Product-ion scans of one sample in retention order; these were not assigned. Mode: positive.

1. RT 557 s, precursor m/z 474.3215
++++ [> 60 %]: 196.061
+++ [25–60 %]: 178.051
++ [5–25 %]: 134.061 160.040 179.054 197.065
+ [≤ 5 %]: 132.044 135.031 153.043 161.042 198.066

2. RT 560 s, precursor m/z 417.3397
++++ [> 60 %]: 137.061
++ [5–25 %]: 109.102 138.062 151.079 151.152 165.094 177.093 191.110
+ [≤ 5 %]: 107.088 119.086 121.060 139.065 148.081 149.095 165.057 167.103 174.055 177.129 188.116 189.096 204.174 205.020 205.121 209.012 217.132 237.102 265.087 267.221 285.248 297.219 315.882 333.207 355.225 399.295 415.180 415.273

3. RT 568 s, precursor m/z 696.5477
++++ [> 60 %]: 358.265 361.272
+++ [25–60 %]: 198.128 358.766
++ [5–25 %]: 189.123 359.268 362.276 377.238
+ [≤ 5 %]: 98.976 207.134 321.278 359.769 360.263 378.242

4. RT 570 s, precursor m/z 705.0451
++++ [> 60 %]: 358.265
+++ [25–60 %]: 189.123 198.128 358.766
++ [5–25 %]: 321.280 359.267 361.272 362.276 363.279 366.260 367.255 367.282 367.753 368.252 377.238 393.209 395.210 396.215 397.209
+ [≤ 5 %]: 95.087 109.102 123.118 241.039 263.239 297.102 303.270 322.283 335.188 359.769 360.263 365.255 366.762 368.284 378.240 394.213 398.212

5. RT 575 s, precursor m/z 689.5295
++++ [> 60 %]: 377.266
+++ [25–60 %]: 335.257
++ [5–25 %]: 336.260 378.271
+ [≤ 5 %]: 96.058 120.076 121.064 135.116 152.108 159.107 163.074 169.050 173.138 179.111 202.098 206.196 234.200 245.224 247.054 248.206 253.133 277.220 282.281 297.073 335.177 337.094 337.166 337.259 347.144 351.228 361.276 375.252 378.218 379.274 464.324 622.040

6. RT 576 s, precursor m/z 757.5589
++++ [> 60 %]: 377.267 403.282
+++ [25–60 %]: 404.288
++ [5–25 %]: 184.074 245.047 357.278 358.282 378.273 399.258
+ [≤ 5 %]: 137.055 149.099 154.055 165.088 187.149 188.123 201.169 209.116 247.168 271.114 275.212 277.245 285.073 293.155 317.244 343.746 373.227 375.243 377.143 378.231 379.281 383.153 400.264 401.267 405.289 421.210 426.270

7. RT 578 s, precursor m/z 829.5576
++++ [> 60 %]: 426.276 427.281
+++ [25–60 %]: 829.558
++ [5–25 %]: 277.212 428.288
+ [≤ 5 %]: 97.032 165.089 172.046 184.074 191.103 278.224 332.206 377.260 387.286 425.255 429.286 461.222 461.258 463.219 471.343 484.350 485.370 574.332 575.324 827.560

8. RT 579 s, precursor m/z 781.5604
++++ [> 60 %]: 377.268 426.276 427.283
+++ [25–60 %]: 375.253 378.269
++ [5–25 %]: 277.218 364.245 376.254 427.233 428.288 439.288 461.251 479.272 501.197
+ [≤ 5 %]: 151.078 172.051 213.089 266.912 311.171 317.246 355.262 357.278 365.257 387.255 387.295 426.194 427.176 429.286 438.277 440.273 443.250 444.263 469.229 499.198 502.200 778.495

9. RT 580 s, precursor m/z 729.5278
++++ [> 60 %]: 375.252 377.267
++ [5–25 %]: 374.258 376.255 378.272
+ [≤ 5 %]: 135.118 149.011 197.121 263.238 317.245 318.245 335.164 337.205 337.276 362.310 363.307 374.759 379.281 393.233 411.204

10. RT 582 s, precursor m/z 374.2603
++++ [> 60 %]: 337.207
+++ [25–60 %]: 319.194
++ [5–25 %]: 131.001 133.103 149.013 167.022 320.198 338.210 355.213
+ [≤ 5 %]: 81.070 91.057 95.084 96.087 105.070 109.102 112.991 119.085 121.103 135.117 136.040 147.118 149.136 151.149 161.135 163.151 197.120 223.049 245.229 246.229 259.122 263.236 321.210 323.193 337.278 339.210 341.206

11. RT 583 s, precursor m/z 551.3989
++++ [> 60 %]: 337.206
+++ [25–60 %]: 197.120 319.195
++ [5–25 %]: 95.087 131.002 149.013 161.134 167.024 243.146 263.240 337.275 338.210 339.211 355.216 369.336 374.262 374.763 393.231
+ [≤ 5 %]: 81.072 109.102 119.085 121.103 123.117 133.102 135.121 137.134 147.117 175.149 206.126 223.052 245.225 264.240 320.197 341.196 394.244 535.323

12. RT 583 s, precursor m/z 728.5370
++++ [> 60 %]: 374.260 377.267
+++ [25–60 %]: 374.761
++ [5–25 %]: 197.121 206.125 243.144 319.195 337.206 375.258 378.270
+ [≤ 5 %]: 131.001 149.012 167.024 245.227 263.237 320.200 335.166 337.274 338.210 338.277 355.219 373.250 375.765 376.256 393.232 394.239 394.772

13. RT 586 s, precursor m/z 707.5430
++++ [> 60 %]: 375.252
+++ [25–60 %]: 353.267 376.255 377.267
++ [5–25 %]: 354.270 378.270
+ [≤ 5 %]: 378.230 379.269

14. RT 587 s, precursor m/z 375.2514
++++ [> 60 %]: 375.250
++ [5–25 %]: 79.058 98.978 119.087 143.073 147.115 148.041 149.012 168.031 189.005 196.184 271.125 317.179 319.194 331.200 335.189 337.199 349.211 356.336 360.287
+ [≤ 5 %]: 82.979 95.089 107.084 108.045 131.079 135.117 144.996 161.091 163.115 191.004 192.992 194.925 211.013 253.110 267.123 336.185

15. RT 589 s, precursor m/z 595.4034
++++ [> 60 %]: 317.179 335.190
++ [5–25 %]: 159.102 165.094 318.184 336.197
+ [≤ 5 %]: 96.090 98.978 135.115 153.063 227.104 239.092 257.091 266.227 267.159 271.168 279.133 297.215 299.135 315.221 316.219 318.141 319.185 335.118 337.198 339.290 358.208 361.256 373.266 427.353 483.339 497.362 511.364 525.375 593.384 593.445

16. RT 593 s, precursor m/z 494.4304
++++ [> 60 %]: 187.136 196.141
+++ [25–60 %]: 205.147 297.210 336.278
++ [5–25 %]: 98.975 116.990 135.002 169.126 177.091 178.129 188.140 189.165 191.180 199.179 217.150 225.116 229.115 243.131 253.146 257.148 267.169 281.184 297.169 298.211 303.186 307.118 315.218 327.193 336.785 337.283 355.259 373.270 441.225 455.224 476.285

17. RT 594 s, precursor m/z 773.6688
++++ [> 60 %]: 191.181 203.180
+++ [25–60 %]: 249.186 335.192 357.279
++ [5–25 %]: 109.100 121.100 123.119 147.118 149.137 159.116 163.150 165.087 175.148 177.164 187.151 189.169 192.185 201.168 204.184 205.199 217.199 231.213 249.149 317.180 318.183 336.193 375.251 376.262 393.354 411.360 417.268 419.279 419.324 420.288 439.360

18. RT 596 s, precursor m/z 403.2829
++++ [> 60 %]: 403.283
++ [5–25 %]: 115.964 117.958 119.958 148.943 151.979 173.104 188.971 225.960 246.923 266.930 269.933 283.266 298.977 344.264 353.968 371.976 397.964 401.268
+ [≤ 5 %]: 74.933 81.062 134.075 137.057 138.943 148.963 149.990 175.145 179.144 225.041 247.933 283.237 317.173 329.955 343.247 375.961 386.296

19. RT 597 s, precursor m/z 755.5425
++++ [> 60 %]: 375.251 403.283
+++ [25–60 %]: 376.255
++ [5–25 %]: 399.254 400.256 401.268 404.288
+ [≤ 5 %]: 125.020 184.077 343.262 374.304 377.257 379.289 402.271 405.289

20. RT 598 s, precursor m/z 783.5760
++++ [> 60 %]: 403.284
+++ [25–60 %]: 404.287
++ [5–25 %]: 399.251 401.266
+ [≤ 5 %]: 184.071 343.266 344.267 355.266 357.280 375.255 400.257 402.269 405.292 431.243

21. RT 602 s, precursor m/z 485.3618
++++ [> 60 %]: 485.360
++ [5–25 %]: 114.090
+ [≤ 5 %]: 93.070 101.062 135.116 163.065 166.098 168.075 182.133 186.069 192.972 208.033 223.033 224.062 225.041 225.073 227.039 232.062 267.079 299.063 300.171 301.058 302.064 303.061 311.210 321.276 322.181 328.227 335.186 353.122 353.192 356.331 431.065 464.354 470.258 483.344

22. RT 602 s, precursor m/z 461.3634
++++ [> 60 %]: 165.092 203.108 225.045 299.063
+++ [25–60 %]: 223.064
++ [5–25 %]: 109.102 149.096 164.083 166.097 167.059 167.106 177.092 178.098 187.112 189.130 191.070 191.108 201.130 204.109 207.036 224.067 226.043 227.023 229.123 231.137 233.118 281.053 283.030 285.010 300.063 355.071 426.353 444.363
+ [≤ 5 %]: 163.073 217.120 425.340

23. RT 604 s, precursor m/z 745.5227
++++ [> 60 %]: 375.253
+++ [25–60 %]: 376.253 393.261
++ [5–25 %]: 394.268
+ [≤ 5 %]: 125.022 138.137 163.115 184.071 237.092 259.237 273.234 275.236 291.153 293.249 307.190 309.148 333.240 335.192 337.251 347.175 361.271 365.143 371.235 371.256 373.222 375.134 377.259 385.226 393.180 393.210 395.259 404.282 420.707 471.352 621.349 708.437

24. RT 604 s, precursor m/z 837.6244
++++ [> 60 %]: 485.361
+++ [25–60 %]: 486.362
++ [5–25 %]: 375.253 484.356 487.368
+ [≤ 5 %]: 184.071 322.281 376.257 385.765 390.267 483.348 485.263

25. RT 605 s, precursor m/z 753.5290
++++ [> 60 %]: 375.251 401.268
++ [5–25 %]: 376.255 402.271 403.278
+ [≤ 5 %]: 125.022 293.248 377.260

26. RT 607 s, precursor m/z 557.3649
++++ [> 60 %]: 275.238
+++ [25–60 %]: 113.061 205.117 293.249 347.164 349.204
++ [5–25 %]: 95.052 135.114 181.048 183.046 187.027 193.053 194.991 199.036 201.038 209.049 209.129 211.042 219.018 223.059 233.085 237.081 251.094 276.244 294.253 307.158 309.155 331.198 335.211 349.170 350.210 365.183 391.224 409.182 411.182 412.184

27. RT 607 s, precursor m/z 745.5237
++++ [> 60 %]: 375.251 393.262
++ [5–25 %]: 376.255 394.266
+ [≤ 5 %]: 125.021 293.249 333.239 377.260 395.268

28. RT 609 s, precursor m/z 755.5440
++++ [> 60 %]: 375.252 403.284
++ [5–25 %]: 376.255 404.287
+ [≤ 5 %]: 125.022 377.258 379.274 401.269 402.268 405.289

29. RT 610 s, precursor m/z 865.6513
++++ [> 60 %]: 485.361
+++ [25–60 %]: 403.283 484.353 486.363
++ [5–25 %]: 321.276 404.287 483.345 487.364
+ [≤ 5 %]: 227.105 322.279 481.316 482.249 483.248 485.267 849.649

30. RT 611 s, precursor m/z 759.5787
++++ [> 60 %]: 403.284
+++ [25–60 %]: 404.288
++ [5–25 %]: 375.253 376.254 379.284
+ [≤ 5 %]: 184.073 378.256 380.284 381.188 393.266 401.273 405.292

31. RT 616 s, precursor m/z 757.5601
++++ [> 60 %]: 401.268
+++ [25–60 %]: 379.283 402.271
++ [5–25 %]: 380.286
+ [≤ 5 %]: 341.245 398.260 403.275

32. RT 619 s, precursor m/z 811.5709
++++ [> 60 %]: 433.293
+++ [25–60 %]: 434.297
++ [5–25 %]: 401.268 402.272
+ [≤ 5 %]: 431.314 435.302

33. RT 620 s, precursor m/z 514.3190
++++ [> 60 %]: 178.050 238.072 372.254 412.284
+++ [25–60 %]: 160.040 196.059 354.245 514.319
++ [5–25 %]: 109.104 123.112 132.044 134.059 160.076 161.043 179.051 202.054 220.063 239.076 242.120 244.132 260.132 326.249 355.244 373.257 394.269 413.287 436.288 454.295
+ [≤ 5 %]: 95.084 145.103 166.051 178.017 216.131 258.145 327.164 395.285

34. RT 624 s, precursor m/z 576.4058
++++ [> 60 %]: 209.120 375.222
+++ [25–60 %]: 113.060 218.126 357.206 399.226 417.232
++ [5–25 %]: 95.086 98.974 104.109 105.071 109.099 121.067 167.104 179.109 181.051 184.073 191.025 199.026 201.009 219.017 277.258 301.254 333.179 333.213 334.214 358.214 361.202 373.182 376.229 377.218 398.772 400.223 401.264 413.230 477.252

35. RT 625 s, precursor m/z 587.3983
++++ [> 60 %]: 209.120
+++ [25–60 %]: 218.126 375.222
++ [5–25 %]: 113.060 188.114 197.119 210.122 219.020 219.128 301.251 333.208 357.210 361.208 376.226 398.261 398.762 399.224 417.234
+ [≤ 5 %]: 95.051 98.977 133.100 177.009 179.109 191.023 195.026 201.009 227.131 230.137 277.254 334.209 358.214 393.233 400.224 418.237 477.254 558.016

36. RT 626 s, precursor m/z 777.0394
++++ [> 60 %]: 401.267
++ [5–25 %]: 209.121 218.126 398.259 398.761 402.270
+ [≤ 5 %]: 125.021 375.222 399.262

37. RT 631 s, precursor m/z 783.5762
++++ [> 60 %]: 401.267
+++ [25–60 %]: 402.270 405.298
++ [5–25 %]: 403.273 406.301

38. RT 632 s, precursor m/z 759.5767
++++ [> 60 %]: 377.267 405.298
+++ [25–60 %]: 378.271
++ [5–25 %]: 406.301
+ [≤ 5 %]: 345.276 379.273 401.266 402.270 403.273 407.305

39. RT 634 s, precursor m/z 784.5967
++++ [> 60 %]: 405.298
++ [5–25 %]: 401.267 402.272 406.303
+ [≤ 5 %]: 345.278 403.273 421.264

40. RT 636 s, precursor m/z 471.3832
++++ [> 60 %]: 471.381
++ [5–25 %]: 178.047 196.061
+ [≤ 5 %]: 93.074 101.966 119.085 123.079 133.103 134.059 149.134 163.115 167.034 179.066 187.062 194.017 194.929 197.069 209.072 230.005 239.056 276.948 283.142 291.104 301.249 364.076 400.323

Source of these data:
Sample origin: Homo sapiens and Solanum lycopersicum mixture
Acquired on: maXis
Sample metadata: serum percent: 0; extract: 70/30 methanol/water, SPE Oasis HLB; material: mixture of human serum (NIST SRM 1950), human fecal extracts and tomato seedling extract
Title: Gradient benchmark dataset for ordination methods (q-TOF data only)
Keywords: Non targeted LC-MS/MS, metabolomics, Benchmarking dataset, Gradient benchmarking dataset, Pyramid benchmarking dataset
Accession: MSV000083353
